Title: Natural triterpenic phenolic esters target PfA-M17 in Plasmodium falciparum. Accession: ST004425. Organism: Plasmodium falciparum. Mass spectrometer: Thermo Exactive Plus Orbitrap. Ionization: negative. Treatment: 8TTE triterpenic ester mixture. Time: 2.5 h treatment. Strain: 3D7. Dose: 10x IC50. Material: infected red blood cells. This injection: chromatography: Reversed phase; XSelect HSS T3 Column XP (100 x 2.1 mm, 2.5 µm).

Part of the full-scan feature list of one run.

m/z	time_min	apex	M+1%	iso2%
469.327	18.09	8.0e6	28	3
507.342	18.09	6.0e6	29	5
453.296	18.13	2.2e8	27	4
272.150	18.14	8.5e6	14	-
258.170	18.15	9.0e6	14	-
258.134	18.16	1.1e7	14	-
284.259	18.17	1.7e8	18	1
346.276	18.18	1.1e7	18	-
513.426	18.19	6.6e6	30	-
264.196	18.20	1.2e7	18	1
296.186	18.23	2.0e7	17	1
270.206	18.23	5.7e6	18	-
274.202	18.27	1.0e7	15	-
271.174	18.28	1.7e7	4	-
495.416	18.30	9.2e6	30	4
453.333	18.30	8.3e6	29	3
300.253	18.31	1.0e7	18	-
270.170	18.32	1.4e8	16	1
301.176	18.34	7.8e6	15	-
282.170	18.37	7.1e6	16	-
453.296	18.42	1.2e7	27	3
525.353	18.43	6.6e6	30	4
298.201	18.44	1.2e8	17	1
597.411	18.44	1.0e7	35	6
268.191	18.44	5.6e6	17	-
286.165	18.46	1.3e7	16	-
258.170	18.47	8.2e6	14	-
268.155	18.48	6.2e6	16	-
298.274	18.48	5.7e6	19	-
343.259	18.53	7.7e6	19	-
424.306	18.56	9.6e6	25	3
256.155	18.56	6.0e6	13	-
282.207	18.57	5.5e7	17	1
342.228	18.57	4.1e7	20	1
509.358	18.57	1.8e7	32	4
280.191	18.59	2.8e7	16	2
284.222	18.62	1.6e7	17	1
302.196	18.62	1.0e7	16	-
372.275	18.64	2.9e7	22	2
329.244	18.65	5.8e6	20	-
272.186	18.67	2.9e7	16	1
342.300	18.67	1.4e7	21	-
254.176	18.67	7.1e6	16	-
473.322	18.69	7.1e6	25	-
306.191	18.71	6.9e7	16	1
487.338	18.71	1.8e7	27	4
543.364	18.73	9.1e6	30	5
296.186	18.75	1.2e8	18	1
593.379	18.75	6.1e6	32	-
338.197	18.76	1.3e7	18	-
278.175	18.76	1.0e7	16	-
343.259	18.83	7.8e6	20	-
399.322	18.84	2.1e7	24	3
481.400	18.85	1.4e7	31	5
370.259	18.85	7.5e6	22	-
425.338	18.85	7.2e6	25	-
300.181	18.85	7.0e6	17	-
388.270	18.85	5.6e6	23	-
298.274	18.86	1.1e7	20	-
442.316	18.88	5.9e6	26	-
282.207	18.89	1.1e7	-	-
300.217	18.89	1.1e7	17	-
397.306	18.89	9.5e6	23	-
458.311	18.90	9.3e6	26	4
360.238	18.90	6.2e6	18	-
342.300	18.90	5.6e6	21	-
316.212	18.91	2.2e7	17	-
376.233	18.91	8.1e6	21	-
315.228	18.93	1.4e7	18	-
328.212	18.95	1.8e7	18	-
268.191	18.95	9.0e6	16	-
302.196	18.96	1.0e7	16	-
326.196	18.97	1.1e7	17	-
284.222	18.97	9.7e6	17	-
311.205	18.99	1.2e7	-	-
359.254	18.99	9.6e6	19	-
485.358	19.01	6.9e6	28	4
553.385	19.02	1.2e7	31	5
310.202	19.03	1.1e8	19	1
621.410	19.03	6.5e6	37	6
341.244	19.03	5.6e6	20	-
312.290	19.06	2.8e7	20	2
300.217	19.11	7.8e6	19	-
354.228	19.12	4.0e7	21	2
353.244	19.12	9.5e6	21	-
280.191	19.13	2.4e7	17	1
326.233	19.13	1.8e7	19	2
340.212	19.15	1.8e7	20	2
266.175	19.15	6.0e6	17	-
316.212	19.16	3.5e7	17	-
376.233	19.16	9.3e6	20	-
284.186	19.17	2.0e7	16	-
254.176	19.17	1.6e7	15	-
359.254	19.17	1.5e7	19	-
295.202	19.18	6.1e6	18	-
416.021	19.19	7.8e6	10	5
286.202	19.20	7.9e6	15	-
330.228	19.20	5.8e6	20	-
296.186	19.23	1.6e8	17	1
369.238	19.23	2.5e7	22	-
314.196	19.23	2.1e7	16	-
593.379	19.23	6.6e6	38	-
346.222	19.23	5.9e6	17	-
312.290	19.24	5.5e7	20	2
343.259	19.25	1.3e8	20	2
319.215	19.25	8.8e6	15	36
374.307	19.25	8.2e6	21	-
283.238	19.25	5.6e6	19	-
353.243	19.26	1.5e7	20	-
348.264	19.26	1.4e7	21	2
312.181	19.27	4.1e7	17	1
310.202	19.27	3.0e7	19	1
579.400	19.27	2.1e7	37	6
268.191	19.27	2.0e7	16	-
328.212	19.27	1.8e7	20	-
342.300	19.27	9.6e6	18	-
256.191	19.28	1.6e7	15	-
595.504	19.29	9.2e6	39	7
593.416	19.29	9.1e6	34	6
539.405	19.30	1.1e7	32	6
342.228	19.31	1.5e8	20	2
282.207	19.31	5.6e7	17	1
370.259	19.31	5.9e6	22	-
565.421	19.31	5.9e6	33	-
318.183	19.32	2.9e7	18	33
525.389	19.32	2.5e7	33	5
595.395	19.32	2.2e7	35	4
509.358	19.32	1.1e7	31	5
597.411	19.33	6.4e6	38	-
326.233	19.35	1.2e7	-	-
383.254	19.35	1.1e7	23	-
320.207	19.35	9.6e6	-	-
342.245	19.35	8.9e6	-	-
360.238	19.37	3.6e7	20	2
341.244	19.38	5.8e7	20	2
281.223	19.38	1.6e7	17	-
265.228	19.39	1.1e7	18	-
300.217	19.40	1.1e7	17	-
453.369	19.40	7.8e6	29	4
380.243	19.40	7.8e6	22	-
297.217	19.41	7.2e6	18	-
388.323	19.43	2.1e7	21	3
367.259	19.44	2.4e8	22	2
326.305	19.44	2.4e8	22	2
735.526	19.44	1.2e7	44	8
653.618	19.44	1.2e7	46	9
650.473	19.44	8.3e6	40	5
252.160	19.46	1.0e7	15	-
395.290	19.48	1.0e7	24	-
330.227	19.49	6.0e6	19	-
677.484	19.49	1.1e7	40	9
324.218	19.50	9.4e6	20	5
335.270	19.50	5.8e6	21	-
309.218	19.52	2.9e7	18	-
369.238	19.52	2.8e7	21	8
326.234	19.52	2.5e7	19	2
299.233	19.52	1.7e7	17	-
345.194	19.52	1.4e7	17	32
608.427	19.53	1.1e7	37	5
310.202	19.53	8.2e6	-	-
256.191	19.54	1.5e7	16	-
394.259	19.55	4.9e7	25	3
298.202	19.55	4.8e7	17	1
578.416	19.55	1.5e7	34	6
603.437	19.56	8.4e6	37	7
334.238	19.56	6.4e6	23	-
268.191	19.57	1.3e8	16	1
537.390	19.57	9.8e6	32	5
275.186	19.62	8.2e6	16	-
563.405	19.62	7.3e6	35	5
340.212	19.63	9.5e6	18	17
330.183	19.63	8.5e6	18	34
337.285	19.63	7.6e6	21	-
354.228	19.63	1.2e8	21	2
280.191	19.63	4.3e7	18	5
359.254	19.63	1.7e7	19	-
251.152	19.63	6.5e6	15	-
342.228	19.64	1.6e8	20	2
282.207	19.65	1.8e8	17	1
328.212	19.65	1.0e7	18	-
318.183	19.65	9.8e6	17	32
326.306	19.66	2.1e8	-	-
609.519	19.67	2.6e7	39	7
621.519	19.67	1.7e7	41	8
266.212	19.67	1.4e7	18	-
409.342	19.67	9.4e6	24	3
327.308	19.69	5.9e7	10	1
388.323	19.69	3.1e7	22	2
653.619	19.69	1.5e7	41	9
387.327	19.69	7.3e6	-	-
437.337	19.70	1.8e7	27	4
381.275	19.74	1.7e7	22	2
254.212	19.74	1.1e7	16	-
475.363	19.74	1.0e7	29	5
341.244	19.77	1.8e7	20	2
439.317	19.77	9.8e6	28	3
385.270	19.77	6.0e6	21	-
394.306	19.77	5.9e6	25	-
351.265	19.78	5.6e6	21	-
270.207	19.81	1.1e7	16	-
352.249	19.82	5.6e6	22	-
312.217	19.83	4.2e7	19	1
344.243	19.83	1.5e7	20	3
332.244	19.83	8.9e6	19	34
316.248	19.83	8.5e6	19	-
370.215	19.83	6.5e6	24	33
394.259	19.84	7.3e7	25	3
453.369	19.86	9.9e6	28	-
565.421	19.87	1.0e7	35	5
360.238	19.88	7.0e7	20	2
355.260	19.88	5.8e6	20	-
531.400	19.89	1.0e7	31	4
292.193	19.89	1.0e7	14	4
461.359	19.89	9.5e6	28	-
483.379	19.89	6.3e6	29	-
396.274	19.89	6.1e6	24	-
582.447	19.90	6.0e6	35	-
411.285	19.91	1.1e7	24	2
387.241	19.91	6.1e6	21	32
282.207	19.93	8.0e7	18	1
277.180	19.94	9.4e6	19	-
343.259	19.96	2.1e7	19	2
383.254	19.97	5.7e6	24	-
332.244	19.99	9.0e6	18	-
357.239	20.00	1.3e7	20	-
263.212	20.01	2.4e7	17	1
325.249	20.06	1.0e8	20	2
265.228	20.06	1.7e7	17	-
301.204	20.06	5.8e6	19	31
328.212	20.07	1.2e7	17	-
335.210	20.07	9.7e6	14	31
299.233	20.08	2.0e7	17	1
438.358	20.09	7.4e6	27	-
324.218	20.10	2.0e7	20	2
368.243	20.10	8.4e6	23	-
284.222	20.13	2.0e7	17	1
340.249	20.15	2.9e7	21	2
425.301	20.15	2.0e7	25	3
399.322	20.15	7.3e6	25	-
351.264	20.17	3.6e7	22	2
371.327	20.19	6.3e6	24	-
318.184	20.20	6.1e6	17	32
393.275	20.20	5.7e6	24	-
342.228	20.20	3.9e7	20	2
279.207	20.20	8.3e6	17	-
343.259	20.25	1.0e7	20	-
266.212	20.26	1.0e7	18	-
326.233	20.27	2.0e8	20	2
369.275	20.27	2.2e7	22	3
299.233	20.28	2.5e7	17	1
359.254	20.29	6.4e7	20	2
389.257	20.30	8.7e6	17	29
413.301	20.31	2.3e7	26	3
265.147	20.33	4.4e7	12	4
397.270	20.34	7.8e6	23	-
357.275	20.37	2.2e7	21	2
392.244	20.37	7.4e6	22	3
353.280	20.37	5.8e6	23	-
346.259	20.37	5.6e6	19	-
399.285	20.39	2.7e7	24	2
339.265	20.40	7.5e6	21	-
270.207	20.42	4.1e7	16	1
423.322	20.42	8.2e6	26	3
351.265	20.48	7.6e6	22	-
438.358	20.49	1.6e7	30	4
344.244	20.51	7.3e6	20	-
425.301	20.51	6.3e6	25	3
354.264	20.52	9.0e6	21	-
357.275	20.58	7.3e6	21	-
413.301	20.64	1.8e7	24	3
430.280	20.64	7.0e6	24	4
385.307	20.68	3.6e7	23	2
412.270	20.68	2.5e7	25	3
345.275	20.80	5.1e7	21	2
441.332	20.80	9.9e6	27	3
269.223	20.80	5.8e6	17	-
296.222	20.81	9.7e6	18	-
421.307	20.86	6.3e6	25	-
428.312	20.88	2.5e7	23	3
428.348	20.88	5.7e6	25	3
281.223	20.90	9.5e6	18	-
371.291	20.95	4.5e7	22	2
433.308	20.95	7.4e6	23	4
467.348	20.95	7.2e6	27	4
284.222	20.99	5.1e7	17	1
293.178	21.00	5.9e6	15	5
400.306	21.01	7.5e6	-	-
377.257	21.02	1.3e7	23	32
341.280	21.02	6.3e6	20	-
401.301	21.03	2.7e7	23	2
354.264	21.05	6.7e6	21	2
344.244	21.09	9.6e6	19	2
283.238	21.10	6.9e7	-	-
283.238	21.12	7.9e7	18	1
397.306	21.12	2.1e7	25	3
345.256	21.12	6.4e6	19	4
413.374	21.16	1.5e7	26	3
415.317	21.17	1.4e7	24	3
270.207	21.21	6.2e6	17	-
400.306	21.25	2.9e7	24	3
467.348	21.27	1.2e7	28	4
674.181	21.28	1.7e7	42	9
632.171	21.28	1.1e7	42	8
646.187	21.28	8.6e6	42	9
371.291	21.35	6.5e6	21	2
374.254	21.35	6.3e6	23	-
272.222	21.36	6.5e6	16	-
413.374	21.39	2.0e7	26	3
483.343	21.41	6.8e6	29	4
415.317	21.45	1.0e8	25	4
391.273	21.45	2.9e7	22	32
355.296	21.45	2.5e7	21	2
255.232	21.50	1.6e7	18	1
427.389	21.57	9.9e7	28	4
489.407	21.57	1.7e7	27	4
413.374	21.68	2.1e7	25	4
284.222	21.69	1.3e7	17	1
483.379	21.70	6.7e6	28	4
413.302	21.75	6.1e6	24	3
427.389	21.95	9.4e7	28	4
489.407	21.95	1.5e7	26	4
397.306	21.97	1.1e7	24	3
400.306	21.97	5.9e6	24	3
415.317	21.98	2.3e7	24	4
355.296	21.98	7.7e6	21	2
473.282	22.14	1.0e7	32	5
281.248	22.15	5.9e6	20	2
283.264	22.16	7.5e6	19	2
345.275	22.35	7.4e6	22	2
401.338	22.38	1.1e7	24	3
341.317	22.38	6.0e6	22	2
